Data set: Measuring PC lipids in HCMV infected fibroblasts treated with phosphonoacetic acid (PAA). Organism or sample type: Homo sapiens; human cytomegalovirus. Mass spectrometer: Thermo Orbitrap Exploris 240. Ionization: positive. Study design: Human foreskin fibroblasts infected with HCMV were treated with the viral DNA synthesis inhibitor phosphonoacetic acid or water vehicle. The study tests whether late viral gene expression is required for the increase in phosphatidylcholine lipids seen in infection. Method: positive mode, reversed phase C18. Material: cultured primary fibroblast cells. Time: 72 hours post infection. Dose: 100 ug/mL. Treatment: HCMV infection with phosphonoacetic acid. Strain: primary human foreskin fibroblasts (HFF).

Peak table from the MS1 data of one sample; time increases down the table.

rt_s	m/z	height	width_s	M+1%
403	928.591	7.5e5	5	-
403	888.495	5.2e5	19	-
404	925.519	5.9e5	4	-
404	661.528	4.1e5	4	-
404	688.430	3.8e5	12	-
404	974.669	3.2e5	4	-
404	632.528	2.9e5	4	-
404	751.565	2.8e5	11	-
404	587.309	2.8e5	5	-
404	833.241	2.7e5	21	-
404	590.480	2.4e5	5	-
405	988.685	6.0e5	6	-
405	946.638	4.0e5	5	-
405	715.575	3.7e5	7	-
405	960.654	3.7e5	5	-
406	739.510	8.1e5	5	-
406	760.220	6.2e5	11	-
406	768.494	5.7e5	15	-
406	786.526	3.8e5	15	76
406	715.510	3.3e5	18	-
407	225.196	8.5e5	14	-
407	682.561	7.7e5	4	-
407	1433.107	7.4e5	4	-
407	1052.710	7.4e5	4	-
407	774.575	5.9e5	7	-
407	759.646	4.8e5	5	-
407	530.442	4.2e5	9	-
407	723.049	4.0e5	7	-
407	739.538	3.9e5	9	-
408	1261.814	6.7e5	4	88
408	664.527	6.1e5	7	-
408	1425.123	5.4e5	5	-
408	877.504	5.3e5	11	-
408	653.548	2.5e5	7	-
409	855.515	6.3e5	6	-
409	935.562	3.1e5	12	-
409	624.994	2.0e5	8	-
410	918.606	4.4e5	8	-
410	806.492	4.0e5	13	-
410	810.599	2.9e5	7	-
410	564.426	2.6e5	16	-
413	783.515	2.7e5	10	-
413	727.539	2.4e5	5	-
414	611.608	5.1e5	5	-
414	532.469	3.3e5	4	-
414	820.607	3.3e5	6	-
414	597.592	3.0e5	4	-
414	577.519	2.1e5	6	-
415	802.536	5.7e5	10	-
415	491.457	5.2e5	5	-
415	766.596	4.7e5	11	63
415	636.496	4.2e5	12	-
415	586.504	4.1e5	4	-
416	237.164	3.8e5	21	-
416	257.188	2.4e5	5	-
417	744.494	7.5e5	8	58
417	296.215	6.2e5	34	-
417	834.526	4.5e5	13	48
417	226.217	2.6e5	7	-
418	858.526	7.0e5	10	45
418	714.508	6.9e5	5	-
418	751.570	6.4e5	10	-
418	767.540	2.9e5	5	-
418	794.510	2.7e5	9	-
418	914.510	2.6e5	10	-
418	830.570	4.7e5	9	-
419	811.531	4.8e5	12	-
420	1195.821	7.5e5	5	-
420	832.508	3.2e5	10	-
421	765.578	4.6e5	13	-
424	743.544	7.9e5	9	-
424	777.548	7.4e5	8	-
424	1462.083	6.1e5	6	-
425	1466.908	7.9e5	6	-
425	718.565	7.6e5	7	-
427	768.045	7.2e5	7	-
431	1357.834	6.7e5	4	-
431	812.516	6.1e5	6	-
432	820.525	7.0e5	11	-
432	714.542	6.2e5	12	-
432	788.617	3.6e5	8	-
434	1524.101	6.8e5	7	121
434	1556.083	5.9e5	5	-
434	1548.107	5.8e5	10	72
434	835.528	4.8e5	11	-
434	1578.073	4.1e5	6	-
434	1533.076	4.0e5	7	-
435	877.664	6.3e5	9	-
436	891.680	5.7e5	10	71
436	859.690	3.5e5	9	-
436	799.594	3.3e5	8	-
436	854.567	3.3e5	8	-
437	719.605	6.8e5	8	-
437	1566.145	5.9e5	11	81
438	1106.757	8.0e5	9	61
438	1505.135	6.2e5	7	-
438	225.196	5.5e5	18	-
438	802.536	4.6e5	4	-
438	696.494	4.0e5	7	-
439	862.557	6.3e5	7	-
439	846.541	5.4e5	9	-
439	1128.738	4.9e5	7	-
439	1557.089	4.4e5	8	-
439	752.520	3.9e5	5	-
439	366.373	6.3e5	21	-
439	361.274	6.2e5	6	-
439	828.515	5.3e5	11	-
440	852.623	3.7e5	6	-
440	642.566	3.7e5	4	-
440	600.519	3.6e5	5	-
441	558.473	7.3e5	6	-
442	822.541	6.8e5	6	-
442	684.203	5.3e5	13	62
442	942.541	5.0e5	9	-
443	466.380	6.3e5	13	-
443	452.364	6.0e5	18	-
443	371.316	4.5e5	17	-
443	280.162	3.8e5	15	-
444	828.576	6.5e5	10	60
444	502.498	6.2e5	4	-
444	1482.089	5.6e5	5	-
444	1514.079	5.4e5	4	-
445	1506.080	6.0e5	6	-
445	506.384	5.8e5	15	-
445	820.584	4.3e5	17	-
446	816.607	6.6e5	6	-
446	528.308	6.2e5	5	-
446	759.223	5.5e5	19	-
447	851.613	6.2e5	6	-
447	730.573	5.5e5	12	-
450	688.528	6.7e5	5	-
450	1486.112	6.2e5	8	-
454	1575.120	7.4e5	8	-
455	861.619	7.5e5	12	-
455	1537.128	7.2e5	5	-
457	1558.175	8.1e5	9	-
457	235.169	5.9e5	10	-
458	838.559	7.6e5	10	-
459	809.084	6.7e5	9	-
460	754.536	6.2e5	9	-
461	848.557	6.1e5	7	-
462	843.595	8.0e5	13	-
462	1486.120	7.5e5	4	-
462	820.584	6.9e5	9	-
462	804.547	6.8e5	14	-
462	285.298	5.7e5	8	-
463	803.664	7.5e5	6	58
463	1511.122	6.2e5	6	-
463	652.635	5.2e5	5	-
463	1535.120	4.4e5	5	-
463	559.517	3.8e5	4	-
464	746.507	5.6e5	8	-
464	789.645	5.6e5	5	-
464	1462.120	5.1e5	5	-
464	705.586	3.0e5	5	-
465	945.561	6.8e5	12	-
465	202.180	2.0e5	6	-
466	1538.148	6.2e5	8	74
466	1454.092	5.3e5	6	-
466	821.590	4.1e5	15	-
466	261.149	3.7e5	10	-
466	219.174	2.7e5	13	-
466	564.425	2.7e5	5	-
467	854.683	2.9e5	10	-
468	796.523	5.2e5	9	-
468	781.555	4.0e5	5	-
468	214.216	2.2e5	5	-
469	858.598	5.9e5	12	-
469	782.650	5.7e5	5	61
469	783.607	4.6e5	13	-
469	806.602	2.6e5	6	-
469	820.523	2.5e5	7	-
470	816.549	7.6e5	4	-
470	772.524	3.8e5	8	-
470	866.589	2.8e5	6	-
470	781.620	2.6e5	10	-
470	971.577	2.3e5	6	-
471	844.605	8.2e5	18	64
471	759.608	3.7e5	20	-
471	850.573	3.3e5	17	-
471	797.528	2.3e5	8	-
472	586.504	7.7e5	6	-
472	853.680	3.9e5	9	-
472	718.538	3.4e5	7	-
472	642.566	3.3e5	4	-
472	628.551	3.0e5	4	-
472	817.580	2.8e5	16	-
472	656.583	2.6e5	4	-
472	367.377	2.5e5	53	-
472	864.572	2.1e5	9	-
473	1522.119	7.6e5	5	67
473	629.552	3.6e5	6	-
473	507.387	3.0e5	36	-
473	819.517	2.8e5	13	-
474	808.526	7.6e5	6	29
474	871.690	7.4e5	6	51
474	653.655	7.2e5	5	-
474	968.701	7.1e5	4	-
474	856.654	5.2e5	9	-
474	823.664	4.5e5	6	-
